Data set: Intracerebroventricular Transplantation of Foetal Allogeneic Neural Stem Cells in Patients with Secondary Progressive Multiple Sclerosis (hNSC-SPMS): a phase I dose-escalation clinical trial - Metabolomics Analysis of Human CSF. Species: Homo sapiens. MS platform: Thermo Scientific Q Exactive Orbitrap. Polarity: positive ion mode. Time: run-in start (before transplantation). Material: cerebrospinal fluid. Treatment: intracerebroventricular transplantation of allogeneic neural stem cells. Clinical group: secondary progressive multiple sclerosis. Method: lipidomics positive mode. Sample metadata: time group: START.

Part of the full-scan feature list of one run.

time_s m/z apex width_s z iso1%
136 165.0510 2.7e5 68 - -
136 304.2610 7.8e4 12 - -
136 303.0775 5.5e4 6 - -
137 239.0759 2.5e5 6 - -
137 181.0709 2.4e5 6 - -
137 360.3235 1.6e5 5 - -
137 522.2043 1.5e5 6 - -
137 545.0801 1.5e5 9 1 51
137 163.0603 1.3e5 6 - -
137 321.3152 1.1e5 7 - -
137 444.3798 1.0e5 5 - -
137 521.1173 7.8e4 7 - -
137 340.3480 7.4e4 5 - -
137 308.2943 6.2e4 6 - -
138 228.1956 1.8e5 11 - -
138 709.1448 1.2e5 5 - -
138 311.0974 9.6e4 7 - -
138 598.1135 7.1e4 17 - -
140 711.1438 8.7e4 6 - -
140 341.0030 7.7e4 19 - -
141 344.9763 2.3e5 6 - -
141 523.0682 2.2e5 5 - -
141 947.2349 2.0e5 6 1 86
141 357.0495 1.9e5 11 - -
141 433.0477 1.7e5 6 - -
141 475.1850 1.7e5 5 - -
141 695.0944 1.7e5 11 1 72
141 382.0435 1.6e5 9 - -
141 627.1619 1.3e5 7 - -
141 567.1177 1.1e5 9 - -
141 589.0980 1.0e5 6 - -
141 361.0070 1.0e5 5 - -
141 491.1255 1.0e5 10 - -
141 419.0854 1.0e5 10 - -
141 433.0652 9.7e4 12 - -
141 655.1022 9.4e4 15 - -
141 433.0834 8.3e4 14 - -
141 342.9976 7.2e4 6 - -
141 586.1503 6.0e4 15 - -
141 610.1823 5.2e4 9 - -
141 449.0792 4.2e4 9 - -
142 415.3410 1.2e5 6 - -
142 780.1867 8.7e4 5 - -
142 627.7639 7.4e4 6 - -
142 482.4054 3.2e4 48 - -
143 655.1313 2.7e5 6 1 48
143 653.1192 1.8e5 6 1 36
143 281.0428 1.5e5 9 - -
143 782.1891 1.4e5 5 - -
143 334.3104 1.0e5 9 - -
143 226.0643 3.1e4 7 - -
145 628.6390 8.6e4 9 - -
146 341.3051 5.1e4 13 - -
146 226.0465 4.1e4 5 - -
147 718.2078 6.9e4 5 - -
147 412.0937 4.2e4 26 - -
148 381.2974 7.2e4 6 - -
150 596.2234 1.5e5 9 1 56
150 589.1215 1.2e5 8 - -
150 582.2068 9.6e4 8 1 45
150 597.1140 8.7e4 19 - -
150 619.0970 6.9e4 9 - -
150 655.1679 4.9e4 6 - -
150 210.1059 3.4e4 18 - -
151 447.3465 1.4e5 9 1 28
151 319.2994 8.8e4 6 - -
151 506.1058 4.7e4 11 - -
151 329.0070 4.4e4 41 - -
151 187.1442 3.0e4 67 - -
152 850.2501 1.7e5 5 1 66
152 580.1053 1.6e5 9 1 59
152 507.0664 1.5e5 5 1 38
152 651.1016 1.5e5 5 1 52
152 491.0345 1.4e5 6 - -
152 891.2769 1.3e5 4 1 79
152 567.1241 7.4e4 5 - -
152 695.1381 6.9e4 9 - -
152 579.1961 6.1e4 10 - -
152 700.2513 5.7e4 6 - -
152 492.4048 4.9e4 9 - -
152 563.1643 4.8e4 9 - -
152 580.1965 3.8e4 5 - -
152 639.1615 3.7e4 8 - -
153 478.3889 2.8e5 11 1 39
153 730.2445 2.3e5 6 1 65
153 686.1864 2.3e5 6 - -
153 687.1847 1.9e5 6 1 38
153 429.2400 1.5e5 10 - -
153 651.1443 1.0e5 6 1 66
153 261.1483 8.1e4 10 - -
153 436.3420 6.7e4 11 - -
153 840.1560 4.8e4 8 - -
153 251.2004 3.7e4 18 - -
153 913.1968 3.7e4 5 - -
153 526.4316 3.6e4 40 - -
153 190.0498 3.5e4 6 - -
155 464.3733 2.9e4 10 - -
156 389.0154 2.6e4 45 - -
157 508.1902 6.2e4 12 - -
157 262.9817 5.6e4 53 - -
